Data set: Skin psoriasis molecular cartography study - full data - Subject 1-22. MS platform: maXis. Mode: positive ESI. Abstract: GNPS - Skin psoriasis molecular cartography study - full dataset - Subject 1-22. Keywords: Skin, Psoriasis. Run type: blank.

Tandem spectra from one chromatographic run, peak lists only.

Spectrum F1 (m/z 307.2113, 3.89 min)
major: 155.0199 171.0131 223.1181 307.2128 | minor: 117.0909 121.0143 172.0124 221.0998 239.1164 291.2169

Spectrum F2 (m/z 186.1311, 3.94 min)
major: 123.1171 163.1167 167.1430 181.1268 186.1316 | minor: 145.1046 164.1139 167.1053 168.1579 169.0855

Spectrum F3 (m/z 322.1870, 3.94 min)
major: 97.0338 106.0385 111.0785 151.1093 181.0757 207.1092 209.1155 245.1195 263.1241 265.1479

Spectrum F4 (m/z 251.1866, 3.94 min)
major: 113.0600 117.0916 123.0395 173.0505 175.1078 177.0902 189.1346 233.1168 235.1662 251.1839

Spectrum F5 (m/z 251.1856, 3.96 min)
major: 101.0591 101.0695 117.0927 132.1034 141.0904 177.0887 191.1406 193.0928 200.1026 208.0714

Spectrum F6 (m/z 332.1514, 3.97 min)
major: 149.0594 | minor: 105.0337 150.0648 315.1258

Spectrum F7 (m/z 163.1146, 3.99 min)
major: 163.1160 | minor: 75.0302 79.0222 83.0838 93.0349 127.0922 135.0506 137.0551 145.0862 145.1077

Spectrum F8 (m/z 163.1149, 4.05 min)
major: 163.1156 | minor: 79.0223 83.0066 83.0841 99.0634 105.0335 110.0393 143.9968 145.0654 145.1085

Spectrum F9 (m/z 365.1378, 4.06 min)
major: 349.2613 350.2679 365.1372 | minor: 99.0826 175.1330 202.0496 215.1675 233.1805 305.1743 363.1807

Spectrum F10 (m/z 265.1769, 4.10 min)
major: 207.1380 265.1778 | minor: 97.0665 149.0981 175.1117 193.0070 209.1163 222.1318 231.1374 248.0287

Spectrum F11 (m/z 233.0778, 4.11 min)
major: 233.0794 | minor: 95.0861 157.0453 157.0897 169.0519 180.1123 197.1538 215.1247 216.1614 217.1418

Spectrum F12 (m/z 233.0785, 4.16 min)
major: 233.0795 | minor: 91.0558 101.0661 123.1159 215.0993 215.1748 216.1311 217.1117 217.1406 231.1325

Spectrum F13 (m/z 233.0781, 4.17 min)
major: 233.0804 | minor: 95.0845 97.0649 99.0823 105.0459 123.1161 152.0389 217.1063 217.1444 218.1445

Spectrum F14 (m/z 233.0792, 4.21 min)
major: 233.0785 | minor: 111.0827 123.0799 135.0851 179.1016 187.9584 190.0116 215.1650 217.1200 217.1436

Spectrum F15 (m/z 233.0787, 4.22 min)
major: 233.0787 | minor: 97.0650 107.0886 117.0715 179.0865 203.1156 215.1585 217.1004 217.1413 222.0608

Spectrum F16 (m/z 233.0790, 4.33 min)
major: 215.1641 233.0775 | minor: 99.0799 109.0982 113.0558 115.0820 151.1487 186.1698 216.1691 217.1438

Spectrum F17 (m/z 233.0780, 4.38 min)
major: 233.0786 | minor: 137.0583 139.0769 151.1478 163.1388 181.9965 197.1519 198.1507 215.1670 217.1394

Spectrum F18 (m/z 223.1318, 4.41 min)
major: 223.1326 | minor: 109.0261 113.0603 149.0193 163.0693 166.1013 167.0700 188.1614 205.1688 219.0537

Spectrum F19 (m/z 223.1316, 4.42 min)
major: 223.1310 | minor: 87.0434 121.0280 127.1146 161.1221 169.0878 181.0876 195.1215 205.1192 207.1452

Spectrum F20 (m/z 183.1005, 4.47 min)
major: 137.1326 183.0992 | minor: 95.0879 111.0844 113.9551 123.0853 138.1279 156.1365 164.1103 170.1055

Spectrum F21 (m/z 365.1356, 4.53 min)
major: 349.2574 365.1360 | minor: 99.0793 101.0611 137.0951 157.1245 173.1555 175.1369 363.1758 363.2272

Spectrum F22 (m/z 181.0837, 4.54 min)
major: 123.0439 123.0790 163.1221 163.1467 181.0850 | minor: 109.1020 123.1193 138.0505 162.0061 167.1069

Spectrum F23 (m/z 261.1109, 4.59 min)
major: 259.1306 261.1113 | minor: 99.0431 137.0953 155.1108 197.1249 209.0404 217.1448 225.1884 227.1592

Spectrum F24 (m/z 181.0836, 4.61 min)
major: 163.1179 181.0814 | minor: 105.0309 121.0988 123.0407 123.0813 145.1043 162.0185 163.0756 163.1530

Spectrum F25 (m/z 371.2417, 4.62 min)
major: 371.2390 | minor: 172.0534 197.1138 210.0840 229.0937 259.1282 278.0222 294.2032 351.2156 369.1602

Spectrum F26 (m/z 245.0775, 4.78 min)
major: 245.0775 | minor: 95.0851 109.0621 109.0994 141.0902 167.1041 169.1251 211.1685 227.1267 229.1792

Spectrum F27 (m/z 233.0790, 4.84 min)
major: 233.0782 | minor: 101.0634 107.0677 133.0698 138.0977 169.1608 192.0195 197.0201 215.1599 217.1390

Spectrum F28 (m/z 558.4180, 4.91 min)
major: 117.0924 233.1767 541.3891 542.3909 558.4220 | minor: 173.1345 175.1315 265.1409 291.2137 479.3479

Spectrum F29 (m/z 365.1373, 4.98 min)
major: 99.0808 157.1219 349.2569 365.1353 | minor: 175.1308 181.1192 282.1108 307.0821 363.1825 363.2168

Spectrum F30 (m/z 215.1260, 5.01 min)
major: 215.1234 | minor: 99.0393 155.1110 162.0994 175.9525 181.1638 197.0116 197.1557 199.0985 204.1065

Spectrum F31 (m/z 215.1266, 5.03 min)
major: 215.1260 | minor: 113.1005 117.0702 121.1025 152.0235 181.1194 188.9754 199.0387 199.0930 199.2101

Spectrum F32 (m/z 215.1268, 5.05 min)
major: 215.1256 | minor: 111.0462 125.0940 130.0549 130.0693 139.1134 169.1627 173.0769 181.1187 199.1302

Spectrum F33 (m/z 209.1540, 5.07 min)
major: 209.1510 | minor: 105.0270 105.0720 132.0764 165.0932 173.0194 179.1077 191.1311 193.1225 193.1445

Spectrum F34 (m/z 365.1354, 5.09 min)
major: 349.2603 365.1366 | minor: 99.0823 101.0613 117.0912 157.1206 215.1622 271.1177 350.2626 363.2135

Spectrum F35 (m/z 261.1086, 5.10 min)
major: 261.1093 | minor: 101.0564 181.1245 185.1910 189.1617 207.1419 215.0744 221.1485 225.1840 227.1307

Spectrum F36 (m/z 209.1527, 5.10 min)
major: 115.0727 149.0624 191.1259 193.1407 209.1513 | minor: 95.0484 105.0302 107.9667 127.0790 194.1273

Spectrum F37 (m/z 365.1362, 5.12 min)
major: 349.2578 365.1329 | minor: 99.0799 101.0563 157.1208 237.1137 305.1543 329.2218 350.2660 363.2216

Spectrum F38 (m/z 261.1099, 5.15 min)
major: 261.1116 | minor: 149.1349 169.0907 177.0592 179.1735 222.0692 225.1443 227.0862 244.2684 259.1756

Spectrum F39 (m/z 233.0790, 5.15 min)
major: 233.0790 | minor: 95.0836 97.0653 101.0602 129.1255 169.0854 177.0921 215.1615 217.0383 217.1433

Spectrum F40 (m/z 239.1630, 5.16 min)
major: 163.0757 239.1620 | minor: 123.0821 134.9774 173.0777 179.1069 193.0916 220.1458 221.1431 223.1710

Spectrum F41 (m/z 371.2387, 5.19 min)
major: 371.2421 | minor: 155.1100 165.0717 189.0152 209.1268 216.9076 228.1463 235.0933 315.1479 355.1095

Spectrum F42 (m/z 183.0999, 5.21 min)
major: 183.0971 | minor: 101.0600 105.0367 106.0356 123.0429 123.0807 123.1141 127.1089 153.0550 156.1360

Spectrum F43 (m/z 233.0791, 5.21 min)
major: 233.0774 | minor: 89.0593 101.0578 111.1171 129.1279 179.1250 187.1161 189.1115 197.0634 231.2544

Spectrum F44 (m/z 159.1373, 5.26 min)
major: 89.0594 103.0719 159.1401 | minor: 111.0810 139.1186

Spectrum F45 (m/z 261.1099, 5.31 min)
major: 261.1128 | minor: 85.0654 97.0655 99.0805 101.0618 139.1174 157.1195 165.1771 175.0339 215.1377

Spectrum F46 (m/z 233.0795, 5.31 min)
major: 233.0782 | minor: 103.0371 103.0752 111.1167 209.0317 215.1171 215.1924 217.1103 217.1425 217.1741

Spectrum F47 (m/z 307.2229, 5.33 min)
major: 249.1810 291.2124 307.2252 | minor: 89.0580 117.0898 157.1148 167.0685 221.1966 279.1230 305.1629

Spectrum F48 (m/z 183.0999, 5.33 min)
major: 183.0972 | minor: 95.0850 105.0322 107.0827 119.0861 123.0756 131.9845 137.1311 148.0864 153.1042

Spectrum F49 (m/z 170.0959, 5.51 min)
major: 170.0964 | minor: 93.0609 95.0827 97.0635 107.0463 109.0618 111.0384 128.0703 133.9244 141.0557

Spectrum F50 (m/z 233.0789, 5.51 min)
major: 233.0780 | minor: 97.0630 101.0671 151.1074 160.1203 173.1399 215.1351 215.1678 215.1977 217.1382

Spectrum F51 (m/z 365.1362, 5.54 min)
major: 349.2617 365.1339 | minor: 99.0806 117.0950 133.0904 157.1248 173.1541 175.1320 259.7914 350.2642

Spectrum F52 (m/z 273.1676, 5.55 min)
major: 273.1681 | minor: 97.0672 101.0559 173.1265 193.1997 195.1379 227.1194 238.1923 256.2062 271.1523

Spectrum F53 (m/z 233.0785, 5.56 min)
major: 233.0795 | minor: 82.0211 97.1151 130.1370 145.0955 147.0766 157.0844 165.8984 198.1810 217.1596

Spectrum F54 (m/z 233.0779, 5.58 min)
major: 233.0783 | minor: 83.0836 105.0723 162.0096 169.1524 170.9996 175.1614 177.1677 198.0688 215.1312

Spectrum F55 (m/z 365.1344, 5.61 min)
major: 157.1216 349.2593 365.1348 | minor: 99.0779 111.0463 117.0917 175.1317 350.2600 363.2111 363.2439

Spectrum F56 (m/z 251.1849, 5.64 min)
major: 117.0934 175.1321 251.1872 | minor: 89.0653 101.0595 119.0909 123.0441 196.0750 207.1236 236.1523

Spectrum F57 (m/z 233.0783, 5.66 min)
major: 233.0788 | minor: 91.0627 105.0716 109.1056 111.0427 127.0369 155.1062 157.1214 215.1288 217.1181

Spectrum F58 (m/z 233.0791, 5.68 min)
major: 233.0787 | minor: 81.0715 182.1277 189.1220 197.1599 197.1819 214.1644 217.1074 217.1423 217.1615

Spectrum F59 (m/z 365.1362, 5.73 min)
major: 157.1212 349.2607 365.1361 | minor: 99.0813 101.0635 115.0793 117.0896 129.0867 167.0694 363.1578

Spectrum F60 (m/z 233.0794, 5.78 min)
major: 233.0816 | minor: 97.0628 99.0461 112.1195 139.0736 167.0055 189.1157 198.1178 215.0902 217.1449

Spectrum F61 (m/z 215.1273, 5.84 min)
major: 215.1250 | minor: 97.0659 121.1025 172.9521 181.0880 181.1236 196.0999 198.0841 199.0903 199.1700

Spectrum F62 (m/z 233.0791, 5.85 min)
major: 233.0795 | minor: 101.0634 116.0784 137.1344 171.0775 197.0060 215.0551 215.1346 215.1972 217.1595

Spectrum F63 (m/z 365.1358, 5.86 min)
major: 349.2606 363.2452 365.1371 | minor: 117.0902 157.1240 215.1652 293.0604 330.2856 347.2780 363.1868

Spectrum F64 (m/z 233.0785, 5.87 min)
major: 233.0796 | minor: 99.0806 162.1281 175.0790 187.0309 199.0924 201.1548 215.0437 217.1550 218.1446

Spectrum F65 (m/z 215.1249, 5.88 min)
major: 215.1246 | minor: 85.0991 111.0430 127.1122 153.0241 169.1570 170.1112 180.0710 181.1614 198.0535

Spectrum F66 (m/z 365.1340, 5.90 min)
major: 349.2535 363.2473 365.1369 | minor: 157.1210 215.1586 224.0865 249.1531 297.9307 328.2901 350.2632

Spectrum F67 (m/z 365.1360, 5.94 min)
major: 157.1217 349.2574 365.1385 | minor: 99.0808 101.1028 115.0755 175.1337 215.1693 350.2702 363.2448

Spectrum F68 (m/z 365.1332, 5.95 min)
major: 365.1374 | minor: 99.0774 137.0560 157.1217 179.0965 251.1879 291.2138 349.2557 349.3708 363.2725

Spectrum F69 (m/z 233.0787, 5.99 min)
major: 233.0789 | minor: 97.0992 101.0663 122.0534 193.0463 197.0527 217.1538

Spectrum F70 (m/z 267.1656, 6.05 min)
major: 98.9849 155.0473 211.1068 | minor: 117.0909 173.0547 193.0919 249.1485 250.1896 251.1813 265.1791

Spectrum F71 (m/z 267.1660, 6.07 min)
major: 98.9835 99.0468 135.1207 149.0982 155.0464 203.1337 209.0779 211.1111 251.1855 265.1808

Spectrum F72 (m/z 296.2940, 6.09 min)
major: 296.2938 | minor: 87.0433 123.0721 137.0947 175.1364 193.1483 217.1097 239.2373 259.1186 279.2322

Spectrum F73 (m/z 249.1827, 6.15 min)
major: 249.1850 | minor: 97.0697 99.0786 108.0729 193.0827 193.1232 194.1337 229.9966 231.1346 239.1497

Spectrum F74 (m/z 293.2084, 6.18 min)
major: 293.2080 | minor: 101.0574 149.0241 157.1215 163.0972 165.0542 181.0806 209.0864 221.1174 277.1795

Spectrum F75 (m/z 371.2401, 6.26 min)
major: 371.2387 | minor: 101.0577 329.1929 330.2099 338.0975 341.2134 351.1160 351.1625 354.1318 369.2122

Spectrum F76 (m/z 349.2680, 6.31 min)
major: 109.1016 221.0347 239.0454 291.2386 292.2338 315.2061 331.3007 332.3045 347.1822 347.2836

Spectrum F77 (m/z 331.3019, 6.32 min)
major: 149.0597 331.3031 | minor: 95.0124 117.0749 118.0792 150.0622 239.2182 313.2917 315.1240 329.1975

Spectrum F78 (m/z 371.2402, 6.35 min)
major: 371.2410 | minor: 83.0850 102.0612 161.1197 251.2518 311.9897 329.2018 345.2014 352.2423 369.2989

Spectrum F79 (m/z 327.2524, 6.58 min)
major: 309.2266 327.2484 | minor: 95.0154 117.0927 133.0968 251.0883 271.1348 275.2164 310.2294 325.2699

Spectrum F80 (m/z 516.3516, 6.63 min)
major: 373.1828 499.3245 516.3541 | minor: 103.0401 131.0733 133.0851 186.1217 247.2048 309.1624 500.3288

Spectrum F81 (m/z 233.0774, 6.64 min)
major: 233.0784 | minor: 99.0795 101.0601 158.9966 174.8695 197.0057 212.1435 215.1995 217.1454 221.1109

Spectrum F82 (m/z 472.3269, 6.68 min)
major: 197.1181 329.1613 330.1627 472.3271 | minor: 103.0394 121.0623 177.0873 209.1157 235.1152 347.1694

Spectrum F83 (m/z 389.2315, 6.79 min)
major: 130.1000 131.0732 205.0803 209.0740 214.0748 244.9630 259.1324 322.9198 369.3672 387.2324

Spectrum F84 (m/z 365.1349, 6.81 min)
major: 365.1354 | minor: 86.0951 95.0216 157.1242 205.1258 223.0949 307.1398 349.2616 363.1387 363.2532

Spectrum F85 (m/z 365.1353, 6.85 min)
major: 349.2553 365.1351 | minor: 115.0737 121.0994 157.1240 243.1025 249.2050 279.2521 350.2592 363.2267

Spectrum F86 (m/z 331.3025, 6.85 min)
major: 149.0597 331.3018 | minor: 147.0839 149.1027 154.0617 233.0804 268.1685 313.2929 314.2880 329.1867

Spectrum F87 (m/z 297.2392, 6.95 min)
major: 297.2399 | minor: 83.0870 97.0661 195.0996 220.2131 251.2323 281.1394 281.2459 295.1453 295.2221

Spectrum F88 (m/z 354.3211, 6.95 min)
major: 85.0646 131.0871 147.0844 313.2924 331.3002 332.2997 354.3185 | minor: 95.0171 113.0751 339.2834

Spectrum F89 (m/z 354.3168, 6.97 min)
major: 313.2896 331.3069 354.3181 | minor: 80.9452 112.1233 206.9709 332.3015 338.2274 339.2902 349.3185

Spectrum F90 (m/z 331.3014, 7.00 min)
major: 117.0725 149.0594 313.2920 331.3039 | minor: 131.0910 147.0841 150.0618 151.0968 329.1897 329.2120

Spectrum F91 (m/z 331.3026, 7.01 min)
major: 149.0594 313.2940 331.3021 | minor: 95.0171 105.0331 115.0561 131.0910 249.1669 329.1610 329.1928

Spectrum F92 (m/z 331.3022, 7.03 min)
major: 149.0592 313.2955 331.3045 | minor: 105.0331 121.0653 147.0831 151.0986 167.1098 315.1346 329.2037

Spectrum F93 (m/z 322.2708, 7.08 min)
major: 98.9831 99.1154 107.9698 151.0759 163.0300 171.0154 187.0351 209.1808 305.1812 307.2198

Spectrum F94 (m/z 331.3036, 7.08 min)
major: 149.0600 331.3013 | minor: 117.0717 131.0888 147.0863 150.0665 203.0641 313.2968 315.1241 329.1952

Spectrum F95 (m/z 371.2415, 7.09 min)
major: 371.2398 | minor: 181.0474 194.1363 205.1908 240.1271 329.1929 337.3110 353.3371 355.1128 369.2604

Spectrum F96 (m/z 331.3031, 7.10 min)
major: 149.0590 331.3036 | minor: 113.0258 117.0726 147.0058 150.0742 233.1739 313.2897 315.1216 329.1997

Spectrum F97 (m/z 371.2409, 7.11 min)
major: 371.2398 | minor: 121.0944 158.9724 197.0824 227.1284 324.3290 329.1919 369.1931 369.2850 369.3787

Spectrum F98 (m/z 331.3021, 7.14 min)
major: 149.0597 331.3029 | minor: 109.1057 117.0729 131.0915 145.1100 150.0615 151.0964 313.2957 314.3000

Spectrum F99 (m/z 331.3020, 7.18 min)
major: 149.0603 313.2902 331.3030 | minor: 113.0269 113.0778 117.0720 131.0897 150.0709 314.3006 329.1704

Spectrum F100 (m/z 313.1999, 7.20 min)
major: 149.0592 311.2542 313.1970 | minor: 129.0538 151.1128 180.1399 191.0938 239.2464 243.1141 272.1537

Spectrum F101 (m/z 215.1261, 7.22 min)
major: 215.1262 | minor: 80.9451 90.9802 125.0946 129.0494 137.0950 157.0857 181.0839 181.1228 190.9877

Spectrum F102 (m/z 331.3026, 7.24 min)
major: 149.0606 331.3005 | minor: 95.0149 99.0611 117.0732 118.0716 131.0885 149.0972 313.2909 314.2984

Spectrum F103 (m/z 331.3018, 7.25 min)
major: 149.0599 331.3015 | minor: 95.0167 113.0257 117.0725 131.0890 150.0652 313.2899 314.2977 329.1944

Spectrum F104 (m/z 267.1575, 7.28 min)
major: 267.1541 | minor: 113.0962 121.0992 125.0588 138.1376 139.1140 210.0792 231.1126 233.2231 265.1795

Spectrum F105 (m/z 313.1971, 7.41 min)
major: 149.0583 313.1971 | minor: 81.0683 109.0975 129.0949 151.1463 251.2354 252.1308 256.2615 311.2527

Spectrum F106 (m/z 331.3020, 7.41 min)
major: 149.0580 331.3005 | minor: 95.0158 105.0317 117.0710 131.0856 147.0848 150.0664 313.2888 329.1933

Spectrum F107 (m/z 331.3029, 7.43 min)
major: 149.0599 313.2900 331.3019 | minor: 77.0030 95.0161 117.0714 150.0583 246.2252 295.2799 314.2917

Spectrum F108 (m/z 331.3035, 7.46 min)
major: 149.0608 331.3038 | minor: 95.0153 105.0383 121.0673 131.0893 150.0699 239.2366 313.2948 329.1984

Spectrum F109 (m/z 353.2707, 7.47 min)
major: 331.3059 353.2675 | minor: 131.0863 313.2909 332.3064 335.2145 335.3117 349.3106 350.3262 351.2184

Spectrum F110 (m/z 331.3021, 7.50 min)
major: 149.0601 313.2895 331.3039 | minor: 95.0867 131.0877 147.0834 150.0625 239.2366 314.2831 329.1929

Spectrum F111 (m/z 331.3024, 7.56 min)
major: 149.0587 331.3020 | minor: 95.0153 99.0651 113.0259 131.0848 147.0856 150.0614 313.2815 314.3093

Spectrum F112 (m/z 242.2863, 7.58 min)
major: 90.9777 93.0676 131.0667 151.0682 175.9580 183.1842 209.1530 223.2090 225.1457 227.1937

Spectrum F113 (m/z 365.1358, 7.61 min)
major: 365.1378 | minor: 115.0774 133.0898 135.0054 151.0939 157.1217 199.0609 347.2885 347.3104 349.2562

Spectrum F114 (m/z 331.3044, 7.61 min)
major: 149.0603 331.3035 | minor: 95.0156 117.0715 131.0878 147.0786 150.0687 239.2328 313.2901 329.1946

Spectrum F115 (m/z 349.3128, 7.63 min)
major: 117.0774 331.3068 | minor: 131.0886 149.0983 157.1220 313.2981 332.3058 347.1842 347.2460 349.3122

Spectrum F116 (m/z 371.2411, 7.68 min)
major: 369.2986 371.2397 | minor: 125.1363 165.0903 167.0077 212.1146 315.1558 329.1970 369.3438 369.6765

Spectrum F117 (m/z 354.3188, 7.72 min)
major: 331.3015 354.3179 | minor: 79.0218 107.9637 117.0717 131.0891 181.0812 313.2945 332.3054 333.3044

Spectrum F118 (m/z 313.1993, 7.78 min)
major: 149.0607 313.1999 | minor: 99.0808 107.9734 126.1333 189.0065 198.8640 242.1320 271.1508 271.2351
